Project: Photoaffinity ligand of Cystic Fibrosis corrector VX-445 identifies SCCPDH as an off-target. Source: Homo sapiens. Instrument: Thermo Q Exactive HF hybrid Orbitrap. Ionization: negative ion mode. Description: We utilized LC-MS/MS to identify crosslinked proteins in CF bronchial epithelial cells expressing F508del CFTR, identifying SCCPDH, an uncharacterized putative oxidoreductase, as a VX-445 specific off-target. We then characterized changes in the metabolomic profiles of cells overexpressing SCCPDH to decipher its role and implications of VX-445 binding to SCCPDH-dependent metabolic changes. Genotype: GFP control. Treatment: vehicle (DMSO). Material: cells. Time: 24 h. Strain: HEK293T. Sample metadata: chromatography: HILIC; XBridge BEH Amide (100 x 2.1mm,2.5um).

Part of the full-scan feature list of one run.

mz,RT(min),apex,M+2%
106.041,7.79,5.6e4,-
346.034,7.79,3.9e4,-
91.030,7.79,2.4e4,-
78.959,7.79,2.0e5,-
115.003,7.79,7.4e4,-
202.997,7.79,5.5e4,-
235.003,7.79,3.7e4,-
129.038,7.80,2.2e5,-
349.019,7.80,4.4e4,-
399.009,7.80,2.7e4,-
367.003,7.80,2.7e4,-
337.063,7.80,2.4e5,-
147.042,7.80,1.1e5,-
168.027,7.80,7.9e4,-
187.941,7.80,5.0e4,-
285.000,7.80,3.8e4,-
331.055,7.80,3.1e4,-
111.008,7.80,3.0e4,-
191.019,7.81,2.6e5,-
214.033,7.81,5.2e4,-
185.006,7.81,5.2e4,-
346.010,7.81,5.1e4,-
129.018,7.81,4.5e4,-
153.000,7.81,3.8e4,-
317.007,7.81,3.2e4,-
78.959,7.81,2.4e5,-
293.099,7.81,1.3e5,-
244.023,7.81,6.8e4,-
452.171,7.81,4.0e4,-
506.098,7.81,3.8e4,-
240.051,7.81,2.7e4,-
267.010,7.82,3.8e4,-
145.610,7.82,2.6e4,-
516.053,7.82,2.5e4,-
463.022,7.82,3.0e4,-
146.481,7.82,2.4e4,-
347.018,7.83,1.3e5,24
316.044,7.83,1.2e5,-
245.971,7.83,6.8e4,-
94.995,7.83,5.9e4,-
420.199,7.83,5.4e4,-
183.970,7.83,4.7e4,-
252.994,7.83,4.0e4,-
299.016,7.83,2.9e4,-
217.012,7.83,2.5e4,-
266.005,7.83,9.9e4,-
338.026,7.83,8.6e4,-
316.084,7.83,8.4e4,-
202.997,7.83,6.6e4,-
331.046,7.83,5.2e4,-
171.006,7.83,2.9e4,-
390.870,7.83,2.5e4,-
515.046,7.83,2.5e4,-
421.012,7.83,2.4e4,-
201.001,7.83,2.4e4,-
538.036,7.83,2.8e4,-
507.061,7.83,2.7e4,-
343.995,7.83,2.6e4,-
91.030,7.83,2.5e4,-
369.000,7.84,6.1e4,-
235.003,7.84,4.6e4,-
220.987,7.84,3.8e4,-
188.981,7.84,3.5e4,-
371.000,7.84,2.9e4,-
484.116,7.84,4.5e4,-
228.996,7.84,3.8e4,-
435.040,7.84,3.6e4,-
315.069,7.84,2.7e4,-
334.997,7.84,2.6e4,-
94.995,7.85,5.6e4,-
286.974,7.86,1.1e5,-
74.025,7.86,5.1e4,-
436.060,7.86,2.7e4,-
287.987,7.86,2.5e4,-
138.984,7.86,2.4e5,-
414.078,7.86,7.0e4,-
338.988,7.86,2.8e4,-
136.862,7.86,2.4e4,-
437.023,7.87,2.6e4,-
491.094,7.87,3.4e4,-
415.041,7.88,5.1e4,-
231.023,7.90,2.4e4,-
243.027,7.90,2.7e4,-
963.988,7.90,2.4e4,-
112.985,7.92,2.6e5,-
963.486,7.93,2.4e4,-
95.025,7.94,3.0e4,-
403.149,7.94,4.7e4,-
113.035,7.95,4.8e4,-
217.083,7.95,3.8e4,-
354.072,7.95,2.8e4,-
242.080,7.96,2.5e5,-
213.017,7.97,2.5e4,-
370.088,7.97,4.1e4,-
199.033,7.97,3.0e4,-
195.008,8.00,9.1e4,-
88.040,8.00,2.4e4,-
132.867,8.03,1.2e5,-
235.926,8.06,4.6e4,-
136.862,8.07,3.5e4,-
146.965,8.08,4.5e4,-
383.114,8.09,7.6e4,-
133.013,8.09,2.6e5,-
131.082,8.11,1.5e5,-
224.077,8.11,4.7e4,-
242.076,8.11,2.5e4,-
174.088,8.12,1.2e5,-
190.928,8.12,5.6e4,-
91.030,8.14,2.6e4,-
203.067,8.14,3.3e4,-
134.865,8.16,4.2e4,-
238.994,8.17,6.2e4,-
408.044,8.18,2.7e4,-
282.036,8.18,3.3e4,-
365.002,8.18,3.0e4,-
343.020,8.19,1.8e5,-
386.062,8.19,8.0e4,-
270.932,8.19,2.9e4,-
500.072,8.20,4.8e4,-
106.041,8.20,5.6e4,-
138.984,8.21,1.2e5,-
686.143,8.21,4.6e4,-
191.019,8.22,1.9e5,-
521.132,8.22,1.7e5,-
78.959,8.22,1.1e5,-
191.019,8.24,2.3e5,-
306.090,8.24,3.4e4,-
138.984,8.24,1.7e5,-
306.063,8.25,4.5e4,-
317.007,8.25,4.1e4,-
920.247,8.26,3.8e4,-
615.155,8.26,7.4e4,-
161.045,8.27,1.2e5,-
76.521,8.27,5.8e4,-
272.089,8.28,2.2e5,-
293.009,8.28,2.4e4,-
307.074,8.28,1.6e5,-
635.143,8.28,1.3e5,12
76.521,8.28,1.2e5,-
168.981,8.28,3.9e4,-
152.996,8.28,2.6e4,-
128.034,8.29,2.0e5,-
288.066,8.29,4.8e4,-
431.016,8.29,2.9e4,-
476.074,8.29,8.1e4,-
406.002,8.29,5.1e4,-
447.004,8.29,4.4e4,-
254.078,8.29,3.1e4,-
172.009,8.29,9.6e4,-
153.000,8.29,8.5e4,-
111.008,8.29,4.4e4,-
166.974,8.29,4.0e4,-
399.010,8.29,3.3e4,-
481.013,8.29,2.9e4,-
315.011,8.29,2.6e4,-
465.018,8.29,2.5e4,-
135.029,8.30,9.8e4,-
404.053,8.30,9.5e4,-
204.033,8.30,3.8e4,-
278.981,8.30,3.7e4,-
82.954,8.30,3.3e4,-
667.080,8.30,3.0e4,-
202.072,8.30,2.9e4,-
417.000,8.30,2.8e4,-
128.996,8.30,2.5e4,-
128.034,8.30,2.5e5,-
285.000,8.30,5.3e4,-
228.996,8.30,3.8e4,-
343.006,8.30,3.8e4,-
334.997,8.30,3.6e4,-
173.010,8.30,3.6e4,-
299.016,8.30,3.3e4,-
273.092,8.30,2.8e4,-
455.014,8.30,2.7e4,-
240.051,8.30,2.5e4,-
283.005,8.30,2.5e4,-
128.034,8.31,2.3e5,-
351.070,8.31,1.6e5,-
252.994,8.31,4.0e4,-
381.019,8.31,2.7e4,-
217.012,8.31,2.6e4,-
138.984,8.31,2.5e5,-
116.928,8.31,1.9e5,-
302.052,8.31,1.5e5,-
277.033,8.31,1.2e5,-
167.996,8.31,1.1e5,-
374.114,8.31,9.1e4,-
175.072,8.31,8.1e4,-
359.996,8.31,5.2e4,-
395.068,8.31,4.1e4,-
160.043,8.31,3.1e4,-
101.024,8.31,2.9e4,-
390.029,8.31,2.7e4,-
249.055,8.32,1.0e5,-
99.009,8.32,2.9e4,-
174.955,8.32,1.3e5,-
367.105,8.32,6.3e4,-
675.122,8.32,5.3e4,-
396.045,8.32,2.7e4,-
347.053,8.33,1.4e5,-
115.003,8.33,8.0e4,-
204.070,8.33,6.7e4,-
125.024,8.33,6.2e4,-
291.049,8.33,5.2e4,-
110.984,8.33,4.7e4,-
220.987,8.33,4.7e4,-
700.157,8.33,4.5e4,-
652.212,8.33,4.3e4,-
188.981,8.33,3.9e4,-
367.003,8.33,3.2e4,-
311.000,8.33,3.1e4,-
308.998,8.33,3.0e4,-
418.183,8.33,1.4e5,-
168.990,8.33,1.2e5,-
87.009,8.33,1.1e5,-
321.065,8.33,6.5e4,-
572.258,8.33,6.0e4,-
273.979,8.33,4.1e4,-
697.105,8.33,3.3e4,-
141.018,8.33,3.2e4,-
145.061,8.33,3.0e4,-
147.048,8.33,2.6e4,-
328.990,8.33,2.4e4,-
92.996,8.33,7.8e4,-
235.003,8.33,5.4e4,-
134.017,8.33,5.1e4,-
181.060,8.33,4.8e4,-
211.005,8.33,4.6e4,-
185.006,8.33,3.5e4,-
120.993,8.33,3.3e4,-
431.016,8.33,2.4e4,-
128.035,8.34,2.1e5,-
185.056,8.34,6.8e4,-
193.035,8.34,6.7e4,-
225.068,8.34,5.9e4,-
102.056,8.34,5.7e4,-
261.003,8.34,4.2e4,-
349.013,8.34,4.1e4,-
319.984,8.34,3.3e4,-
216.036,8.34,3.0e4,-
162.048,8.34,2.7e4,-
86.516,8.34,2.5e4,-
433.011,8.34,2.4e4,-
217.029,8.34,1.2e5,-
267.010,8.34,5.1e4,-
86.516,8.34,4.5e4,-
125.023,8.34,4.5e4,-
247.093,8.34,4.1e4,-
165.040,8.34,3.2e4,-
302.991,8.34,3.1e4,-
390.870,8.34,2.8e4,-
117.928,8.34,2.4e4,-
740.137,8.34,2.4e4,-
308.099,8.35,9.5e4,-
715.102,8.35,9.2e4,-
229.083,8.35,8.7e4,-
201.135,8.35,4.9e4,-
688.173,8.35,2.9e4,-
275.089,8.35,2.1e5,-
414.043,8.35,2.0e5,-
693.120,8.35,2.0e5,-
518.069,8.35,8.5e4,-
114.055,8.35,7.3e4,-
242.052,8.35,5.1e4,-
536.096,8.35,4.2e4,-
550.131,8.35,3.7e4,-
466.014,8.35,3.6e4,-
195.050,8.36,1.5e5,-
444.033,8.36,9.9e4,-
445.981,8.36,6.5e4,-
192.023,8.36,3.0e4,-
449.105,8.36,2.5e4,-
293.081,8.36,1.2e5,-
93.009,8.36,2.7e4,-
409.067,8.36,2.7e4,-
233.078,8.36,9.9e4,-
694.124,8.36,4.6e4,-
96.970,8.37,2.4e5,-
116.928,8.37,1.2e5,-
482.031,8.37,4.0e4,-
216.099,8.37,3.4e4,-
576.075,8.37,4.0e4,-
225.070,8.37,2.5e4,-
187.941,8.39,5.0e4,-
553.048,8.40,2.5e4,-
670.093,8.40,1.1e5,-
387.114,8.40,3.9e4,-
495.042,8.40,3.2e4,-
630.113,8.40,2.8e4,-
692.075,8.40,2.7e4,-
422.954,8.41,2.9e4,-
647.066,8.43,7.7e4,-
168.042,8.44,1.4e5,-
391.016,8.44,5.3e4,-
236.023,8.45,1.1e5,-
91.030,8.45,2.4e4,-
88.040,8.45,8.3e4,-
112.985,8.49,2.6e5,-
337.056,8.49,6.2e4,-
168.042,8.50,2.5e5,-
174.955,8.50,1.3e5,-
78.959,8.51,2.7e5,-
191.019,8.51,2.0e5,-
136.862,8.53,3.1e4,-
421.005,8.53,1.7e5,-
595.949,8.54,2.8e4,-
444.033,8.54,6.6e4,-
693.927,8.54,3.3e4,-
791.904,8.54,2.5e4,-
133.013,8.56,2.3e5,-
134.864,8.56,6.5e4,-
106.041,8.56,5.8e4,-
132.867,8.56,1.1e5,-
134.865,8.56,4.3e4,-
378.013,8.56,3.6e4,-
671.945,8.58,4.8e4,-
168.043,8.58,1.9e5,-
475.989,8.58,9.4e4,-
444.820,8.58,4.5e4,-
769.922,8.58,3.2e4,-
196.894,8.59,1.2e5,-
280.036,8.59,8.0e4,-
98.974,8.59,7.2e4,-
80.963,8.59,4.0e4,-
133.013,8.59,1.8e5,-
488.877,8.60,1.8e5,-
586.855,8.60,8.2e4,-
512.823,8.60,3.0e4,-
158.925,8.61,2.2e5,-
261.073,8.61,2.1e5,-
314.905,8.61,1.7e5,-
510.859,8.61,1.2e5,-
608.837,8.61,6.4e4,-
412.882,8.61,2.7e5,-
573.967,8.61,8.2e4,-
196.950,8.61,4.8e4,-
294.928,8.61,3.7e4,-
178.884,8.61,3.5e4,-
804.792,8.61,3.4e4,-
178.940,8.61,2.8e4,-
542.797,8.62,2.8e4,-
706.815,8.62,4.4e4,-
728.797,8.62,2.6e4,-
216.928,8.63,9.8e4,-
630.819,8.63,3.4e4,-
259.022,8.63,5.5e4,-
356.999,8.63,3.3e4,-
198.917,8.63,2.7e4,-
229.012,8.66,7.7e4,-
168.042,8.67,1.3e5,-
158.925,8.67,1.0e5,-
542.994,8.67,4.6e4,-
445.017,8.68,1.5e5,-
532.841,8.68,4.5e4,-
138.984,8.70,5.7e4,-
132.867,8.70,8.9e4,-
266.968,8.70,3.3e4,-
152.002,8.72,3.0e4,-
508.998,8.72,3.2e4,-
434.864,8.72,3.6e4,-
314.048,8.73,4.8e4,-
412.025,8.73,2.4e4,-
128.034,8.74,6.1e4,-
275.089,8.75,5.0e4,-
133.013,8.76,2.7e5,-
211.001,8.77,3.3e4,-
326.989,8.79,1.1e5,-
219.062,8.81,5.4e4,-
194.946,8.82,2.2e5,-
136.862,8.83,3.4e4,-
164.956,8.85,5.3e4,-
91.030,8.85,2.7e4,-
246.073,8.87,6.5e4,-
426.013,8.90,5.3e4,-
321.130,8.91,8.6e4,-
419.107,8.91,3.1e4,-
253.050,8.92,2.9e4,-
273.038,8.93,6.3e4,-
187.120,8.94,3.2e4,-
272.018,8.94,2.5e4,-
174.040,8.94,1.1e5,-
133.013,8.95,2.6e5,-
112.985,8.96,2.2e5,-
132.867,8.96,1.1e5,-
398.026,8.99,9.4e4,-
91.030,9.00,2.6e4,-
231.931,9.01,1.1e5,-
405.092,9.04,1.7e5,3
274.021,9.10,3.0e4,-
489.017,9.11,2.6e4,-
252.039,9.11,6.9e4,-
131.082,9.12,2.1e5,-
467.035,9.12,3.3e4,-
271.081,9.12,2.8e4,-
93.046,9.12,4.5e4,-
241.092,9.12,2.4e4,-
174.107,9.13,5.1e4,-
391.040,9.14,3.0e4,-
210.028,9.15,4.0e4,-
229.046,9.17,5.2e4,-
